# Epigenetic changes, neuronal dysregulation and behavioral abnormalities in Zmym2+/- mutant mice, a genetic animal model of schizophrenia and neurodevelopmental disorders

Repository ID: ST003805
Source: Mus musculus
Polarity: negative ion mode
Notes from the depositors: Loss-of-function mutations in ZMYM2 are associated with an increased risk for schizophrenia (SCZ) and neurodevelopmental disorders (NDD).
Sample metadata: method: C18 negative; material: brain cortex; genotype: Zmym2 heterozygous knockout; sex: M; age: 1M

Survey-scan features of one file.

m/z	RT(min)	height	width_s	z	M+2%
409.980	0.77	4.9e5	1	-	-
193.035	0.77	4.7e5	2	-	-
429.137	0.77	4.4e5	2	-	-
303.050	0.77	4.3e5	1	-	-
265.020	0.77	3.8e5	1	-	-
843.234	0.77	3.6e5	1	-	-
511.142	0.77	3.0e6	1	1	-
441.089	0.77	2.4e6	1	-	-
414.069	0.77	2.2e6	1	-	-
226.996	0.77	2.2e6	2	-	-
281.014	0.77	1.6e6	2	-	-
379.099	0.77	1.5e6	1	-	-
152.002	0.77	1.4e6	3	-	-
268.070	0.77	1.4e6	2	-	-
803.234	0.77	1.4e6	1	-	-
300.039	0.77	1.2e6	1	-	-
536.068	0.77	1.1e6	3	-	-
136.028	0.77	1.0e6	2	-	-
436.108	0.77	7.9e5	1	-	-
614.140	0.77	7.3e5	2	-	-
228.993	0.77	7.2e5	2	-	-
309.046	0.77	7.2e5	1	-	-
682.149	0.77	7.0e5	1	-	-
298.023	0.77	6.4e5	1	-	-
314.028	0.77	5.9e5	1	-	-
279.038	0.77	5.9e5	1	-	-
279.566	0.77	5.7e5	1	-	-
334.044	0.77	4.5e5	1	-	-
272.088	0.77	4.5e5	3	-	-
419.106	0.77	3.8e5	1	-	-
279.052	0.77	3.8e5	1	-	-
83.013	0.77	3.8e5	2	-	-
490.149	0.77	3.3e5	1	-	-
156.030	0.78	2.9e6	1	-	-
428.097	0.78	2.1e6	2	-	-
333.093	0.78	1.9e6	1	-	-
108.020	0.78	1.7e6	2	-	-
281.051	0.78	1.5e6	1	-	-
321.037	0.78	1.3e6	1	-	-
236.023	0.78	1.1e6	2	-	-
112.988	0.78	1.0e6	2	-	-
263.040	0.78	9.8e5	1	-	-
396.115	0.78	8.6e5	1	-	-
152.023	0.78	6.6e5	1	-	-
372.104	0.78	6.2e5	1	-	-
92.025	0.78	6.0e5	2	-	-
484.054	0.78	5.9e5	2	-	-
385.953	0.78	5.4e5	2	-	-
189.004	0.78	4.9e5	2	-	-
299.055	0.78	4.8e5	1	-	-
105.019	0.78	4.4e5	2	-	-
111.020	0.78	2.4e6	2	-	-
187.072	0.78	2.1e6	2	-	-
258.038	0.78	2.0e6	2	-	-
406.018	0.78	1.7e6	1	-	-
795.183	0.78	1.7e6	1	-	-
503.091	0.78	1.6e6	1	-	-
243.966	0.78	1.5e6	1	-	-
509.050	0.78	1.3e6	1	-	-
366.067	0.78	1.1e6	1	-	-
233.047	0.78	9.7e5	1	-	-
167.997	0.78	9.6e5	6	-	-
414.047	0.78	9.4e5	1	-	-
283.068	0.78	8.5e5	2	-	-
371.070	0.78	6.2e5	1	-	-
328.931	0.78	6.0e5	5	-	-
253.050	0.79	1.5e6	3	-	-
249.003	0.79	1.5e6	1	-	-
644.065	0.79	1.3e6	2	-	-
187.041	0.79	1.2e6	1	-	-
380.061	0.79	1.1e6	1	-	-
444.032	0.79	1.1e6	2	-	-
435.054	0.79	8.9e5	1	-	-
217.082	0.79	8.0e5	2	-	-
598.137	0.79	6.1e5	2	-	-
482.013	0.79	2.1e6	2	-	-
319.960	0.79	1.6e6	2	-	-
579.989	0.79	1.5e6	2	-	-
302.099	0.79	1.2e6	2	-	-
233.007	0.79	1.2e6	2	-	-
290.087	0.79	1.0e6	3	-	-
231.031	0.79	1.0e6	1	-	-
349.054	0.79	1.0e6	3	-	-
354.026	0.79	9.5e5	2	-	-
515.913	0.79	8.9e5	2	-	-
273.966	0.79	8.6e5	4	-	-
170.045	0.79	6.9e5	3	-	-
590.904	0.79	6.4e5	3	-	-
277.037	0.79	6.3e5	1	-	-
426.908	0.79	6.3e5	3	-	-
723.056	0.79	6.0e5	1	-	-
391.976	0.79	5.1e5	1	-	-
444.090	0.79	4.3e5	2	-	-
272.991	0.79	4.3e5	5	-	-
163.024	0.80	2.7e6	2	-	-
504.051	0.80	2.6e6	2	-	-
362.050	0.80	2.3e6	3	-	-
417.937	0.80	2.1e6	3	-	-
476.092	0.80	2.1e6	3	-	-
210.991	0.80	2.0e6	3	-	-
145.014	0.80	1.9e6	3	-	-
417.020	0.80	1.8e6	3	-	-
112.040	0.80	1.8e6	3	-	-
393.043	0.80	1.3e6	3	-	-
239.034	0.80	1.2e6	3	-	-
593.087	0.80	1.2e6	2	1	-
273.001	0.80	1.1e6	5	-	-
388.064	0.80	1.1e6	2	-	-
103.004	0.80	9.9e5	3	-	-
248.973	0.80	7.4e5	3	-	-
350.109	0.80	7.4e5	3	-	-
284.088	0.80	6.6e5	2	-	-
382.100	0.80	6.1e5	3	-	-
164.071	0.80	6.0e5	3	-	-
226.035	0.80	5.8e5	2	-	-
475.988	0.80	5.4e5	3	-	-
286.068	0.80	4.0e5	1	-	-
231.027	0.80	3.0e6	3	-	-
617.028	0.80	2.9e6	2	1	-
579.072	0.80	2.6e6	2	-	-
236.971	0.80	2.4e6	3	-	-
650.928	0.80	1.9e6	2	-	-
443.811	0.80	1.8e6	3	-	-
242.981	0.80	1.8e6	3	-	-
609.869	0.80	1.5e6	2	-	-
240.051	0.80	1.4e6	2	-	-
223.001	0.80	1.3e6	3	-	-
538.116	0.80	1.2e6	2	-	-
428.857	0.80	1.2e6	3	-	-
541.787	0.80	1.2e6	3	-	-
499.036	0.80	1.1e6	2	-	-
605.863	0.80	9.5e5	3	-	-
602.028	0.80	9.2e5	2	-	-
593.122	0.80	8.8e5	3	-	-
231.062	0.80	8.2e5	2	-	-
622.079	0.80	6.7e5	2	-	-
418.039	0.80	6.1e5	2	-	-
80.965	0.80	5.7e5	3	-	-
394.954	0.80	5.3e5	4	-	-
658.979	0.80	5.2e5	1	-	-
92.227	0.80	4.8e5	5	-	-
609.082	0.80	4.3e5	2	-	-
475.096	0.80	3.9e5	1	-	-
188.056	0.81	3.0e6	3	-	-
273.038	0.81	3.0e6	3	-	-
447.817	0.81	2.9e6	2	-	-
220.976	0.81	2.1e6	3	-	-
226.986	0.81	2.1e6	3	-	-
445.016	0.81	1.7e6	3	-	-
662.156	0.81	1.4e6	3	1	-
205.035	0.81	1.4e6	4	-	-
162.970	0.81	1.2e6	3	-	-
779.080	0.81	1.1e6	2	-	-
336.015	0.81	1.0e6	3	-	-
580.091	0.81	1.0e6	3	-	-
294.927	0.81	9.0e5	2	-	-
491.057	0.81	8.7e5	2	-	-
736.986	0.81	8.5e5	3	-	-
492.931	0.81	7.7e5	3	-	-
329.004	0.81	7.4e5	2	-	-
597.012	0.81	7.4e5	1	-	-
198.991	0.81	7.3e5	4	-	-
349.841	0.81	7.0e5	3	-	-
812.982	0.81	6.0e5	2	-	-
424.048	0.81	5.9e5	2	-	-
109.004	0.81	5.2e5	3	-	-
357.992	0.81	4.9e5	2	-	-
173.734	0.81	4.9e5	3	-	-
241.082	0.81	4.8e5	2	-	-
801.064	0.81	4.7e5	2	-	-
521.969	0.81	3.9e5	2	-	-
533.101	0.81	3.1e6	2	-	-
208.976	0.81	3.1e6	2	-	-
138.970	0.81	2.4e6	3	-	-
152.986	0.81	2.3e6	3	-	-
424.965	0.81	2.1e6	2	-	-
586.852	0.81	1.7e6	2	-	-
715.005	0.81	1.6e6	2	-	-
639.009	0.81	1.6e6	3	-	-
639.764	0.81	1.4e6	2	-	-
435.073	0.81	1.4e6	3	-	-
178.965	0.81	1.4e6	3	-	-
80.963	0.81	1.2e6	2	-	-
212.971	0.81	1.1e6	3	-	-
688.877	0.81	9.8e5	3	-	-
748.905	0.81	9.5e5	2	-	-
703.840	0.81	9.0e5	3	-	-
230.991	0.81	8.9e5	2	-	-
168.981	0.81	8.6e5	2	-	-
134.976	0.81	8.1e5	3	-	-
97.959	0.81	7.8e5	2	-	-
186.964	0.81	7.8e5	3	-	-
484.986	0.81	7.4e5	3	-	-
154.975	0.81	7.1e5	8	-	-
286.971	0.81	7.1e5	4	-	-
522.941	0.81	7.1e5	2	-	-
226.967	0.81	6.0e5	3	-	-
521.018	0.81	5.7e5	3	-	-
684.829	0.81	5.7e5	2	-	-
388.878	0.81	5.7e5	3	-	-
587.017	0.81	5.4e5	2	-	-
270.976	0.81	5.2e5	3	-	-
480.076	0.81	4.8e5	2	-	-
392.904	0.81	3.7e5	1	-	-
172.991	0.81	2.4e6	10	-	-
241.011	0.81	2.4e6	3	-	-
307.007	0.81	2.0e6	2	-	-
473.080	0.81	1.6e6	2	-	-
510.858	0.81	1.6e6	3	-	-
178.940	0.81	1.4e6	2	-	-
541.033	0.81	1.2e6	3	-	-
801.817	0.81	1.2e6	2	-	-
222.955	0.81	1.2e6	3	-	-
469.059	0.81	1.1e6	3	-	-
166.965	0.81	1.1e6	3	-	-
94.981	0.81	1.0e6	3	-	-
526.823	0.81	1.0e6	3	-	-
250.950	0.81	9.4e5	3	-	-
188.986	0.81	9.2e5	4	-	-
588.073	0.81	8.5e5	4	-	-
271.057	0.81	8.4e5	2	-	-
430.023	0.81	6.5e5	2	-	-
431.036	0.81	5.9e5	2	-	-
507.887	0.81	5.8e5	4	-	-
261.037	0.81	5.7e5	3	-	-
161.045	0.81	5.6e5	4	-	-
533.067	0.81	5.4e5	2	-	-
164.986	0.81	5.4e5	2	-	-
530.067	0.81	4.7e5	2	-	-
462.921	0.81	4.6e5	3	-	-
531.918	0.81	3.8e5	2	-	-
98.956	0.82	2.7e6	3	-	-
364.944	0.82	1.6e6	3	-	-
404.059	0.82	1.4e6	3	-	-
268.960	0.82	8.8e5	3	-	-
608.834	0.82	6.9e5	3	-	-
249.873	0.82	6.4e5	4	-	-
423.041	0.82	4.2e5	3	-	-
755.377	0.82	3.3e5	1	-	-
459.030	0.82	2.1e6	2	-	-
672.910	0.82	1.2e6	3	-	-
240.965	0.82	1.2e6	3	-	-
624.800	0.82	1.0e6	2	-	-
330.879	0.82	1.0e6	3	-	-
447.030	0.82	9.2e5	3	-	-
599.017	0.82	7.6e5	2	-	-
491.043	0.82	4.9e5	2	-	-
183.886	0.82	4.5e5	4	-	-
129.472	0.82	4.4e5	2	-	-
237.988	0.82	3.8e5	4	-	-
178.884	0.83	1.6e6	7	-	-
604.068	0.83	9.5e5	4	-	-
344.038	0.83	9.0e5	3	-	-
337.853	0.83	5.9e5	3	-	-
252.966	0.83	5.7e5	3	-	-
478.096	0.83	5.0e5	2	-	-
694.892	0.83	4.9e5	1	-	-
532.839	0.83	7.0e5	3	-	-
391.976	0.83	5.3e5	2	-	-
596.915	0.83	4.4e5	2	-	-
293.999	0.84	1.9e6	2	-	-
238.891	0.84	1.0e6	3	-	-
124.988	0.84	7.6e5	3	-	-
445.052	0.84	2.8e6	2	1	-
434.864	0.84	9.0e5	5	-	-
435.054	0.84	8.6e5	2	-	-
140.012	0.84	5.6e5	3	-	-
130.087	0.84	4.0e5	2	-	-
121.029	0.84	3.5e5	4	-	-
350.072	0.84	3.5e5	1	-	-
425.080	0.85	2.8e6	2	1	-
254.015	0.85	1.4e6	2	-	-
420.021	0.85	1.3e6	2	-	-
112.988	0.85	8.2e5	3	-	-
336.887	0.85	7.6e5	2	-	-
380.895	0.85	6.8e5	2	-	-
145.062	0.85	6.7e5	4	-	-
216.919	0.85	6.5e5	3	-	-
243.966	0.85	5.3e5	3	-	-
345.022	0.85	4.4e5	2	-	-
329.060	0.85	4.3e5	2	-	-
281.014	0.85	3.0e6	2	-	-
324.057	0.85	2.5e6	1	-	-
254.033	0.85	1.3e6	2	-	-
226.996	0.85	7.6e5	2	-	-
404.053	0.85	7.3e5	1	-	-
133.027	0.85	6.7e5	2	-	-
272.088	0.85	4.9e5	2	-	-
534.133	0.85	4.0e5	2	-	-
322.044	0.85	2.9e6	2	-	-
251.989	0.85	2.5e6	2	-	-
165.040	0.85	2.2e6	2	-	-
287.049	0.85	1.3e6	2	-	-
327.056	0.85	1.0e6	2	-	-
373.065	0.85	8.6e5	2	-	-
404.130	0.85	8.4e5	2	-	-
288.083	0.85	7.1e5	2	-	-
203.067	0.85	6.2e5	2	-	-
414.041	0.85	5.9e5	2	-	-
505.107	0.85	5.6e5	2	-	-
257.078	0.85	5.6e5	2	-	-
404.042	0.85	4.9e5	2	-	-
445.086	0.85	4.7e5	1	-	-
354.061	0.85	4.3e5	2	-	-
731.102	0.85	4.3e5	1	-	-
229.046	0.85	4.1e5	2	-	-
233.077	0.85	4.1e5	1	-	-
395.047	0.85	4.0e5	2	-	-
304.060	0.85	4.0e5	2	-	-
302.028	0.85	3.8e5	1	-	-
376.099	0.85	3.8e5	2	-	-
365.930	0.85	3.6e5	2	-	-
633.125	0.85	3.6e5	1	-	-
173.056	0.85	3.3e5	2	-	-
304.078	0.86	1.5e6	2	-	-
709.120	0.86	1.5e6	2	-	-
261.072	0.86	1.1e6	2	-	-
105.019	0.86	1.1e6	2	-	-
535.117	0.86	9.7e5	2	-	-
392.059	0.86	9.1e5	2	-	-
260.088	0.86	7.5e5	2	-	-
281.051	0.86	7.5e5	2	-	-
247.057	0.86	6.6e5	2	-	-
372.081	0.86	6.5e5	2	-	-
263.070	0.86	5.1e5	2	-	-
263.040	0.86	5.1e5	2	-	-
373.054	0.86	4.7e5	2	-	-
293.044	0.86	4.4e5	2	-	-
536.095	0.86	3.7e5	1	-	-
463.907	0.86	3.5e5	1	-	-
305.068	0.86	3.1e6	2	2	-
233.006	0.86	1.4e6	2	-	-
75.008	0.86	1.0e6	3	-	-
566.105	0.86	7.6e5	3	-	-
444.032	0.87	1.5e6	3	-	-
217.082	0.87	1.0e6	3	-	-
302.099	0.87	8.7e5	2	-	-
213.078	0.87	7.2e5	5	-	-
236.023	0.87	5.9e5	2	-	-
119.035	0.87	4.0e5	6	-	-
284.088	0.87	3.9e5	2	-	-
267.011	0.87	3.3e5	1	-	-
188.056	0.87	1.4e6	3	-	-
391.976	0.87	5.2e5	1	-	-
406.064	0.88	1.5e6	2	-	-
401.049	0.88	7.8e5	2	-	-
711.115	0.88	4.5e5	2	-	-
576.073	0.88	4.4e5	2	-	-
516.053	0.88	3.8e5	2	-	-
428.057	0.88	3.6e5	1	-	-
521.102	0.88	3.4e5	1	-	-
393.043	0.88	1.4e6	3	-	-
273.966	0.88	7.7e5	1	-	-
290.088	0.88	7.0e5	3	-	-
542.009	0.88	3.5e5	2	-	-
156.030	0.89	3.1e6	3	-	-
563.111	0.89	3.0e6	2	1	-
560.139	0.89	2.1e6	3	1	-
404.059	0.89	1.4e6	3	-	-
505.072	0.89	6.4e5	2	-	-
239.034	0.89	5.7e5	3	-	-
470.061	0.89	4.7e5	2	-	-
170.046	0.89	4.2e5	2	-	-
380.015	0.89	3.9e5	2	-	-
231.894	0.89	3.8e5	5	-	-
451.049	0.89	2.7e6	3	-	-
478.096	0.89	2.6e6	3	-	-
473.080	0.89	2.4e6	3	-	-
599.016	0.89	2.0e6	2	-	-
71.013	0.89	1.7e6	5	-	-
175.037	0.89	1.5e6	3	-	-
538.116	0.89	1.5e6	3	-	-
112.040	0.89	1.4e6	3	-	-
541.033	0.89	1.3e6	2	-	-
736.986	0.89	1.3e6	3	-	-
533.101	0.89	1.1e6	3	-	-
609.869	0.89	1.0e6	3	-	-
541.787	0.89	9.1e5	4	-	-
593.087	0.89	9.0e5	2	-	-
801.818	0.89	8.9e5	2	-	-
536.067	0.89	8.6e5	3	-	-
779.081	0.89	8.1e5	3	-	-
715.005	0.89	8.0e5	2	-	-
253.049	0.89	7.9e5	3	-	-
230.991	0.89	7.8e5	2	-	-
639.764	0.89	7.1e5	3	-	-
703.840	0.89	6.7e5	3	-	-
491.058	0.89	5.2e5	3	-	-
620.999	0.89	4.4e5	2	-	-
771.050	0.89	3.8e5	2	-	-
196.950	0.90	3.0e6	2	-	-
226.012	0.90	2.7e6	2	-	-
552.952	0.90	2.4e6	2	-	-
424.965	0.90	2.3e6	2	-	-
163.024	0.90	2.3e6	3	-	-
461.046	0.90	2.2e6	3	-	-
362.050	0.90	2.1e6	3	-	-
617.027	0.90	1.8e6	3	-	-
178.940	0.90	1.6e6	2	-	-
504.052	0.90	1.5e6	2	-	-
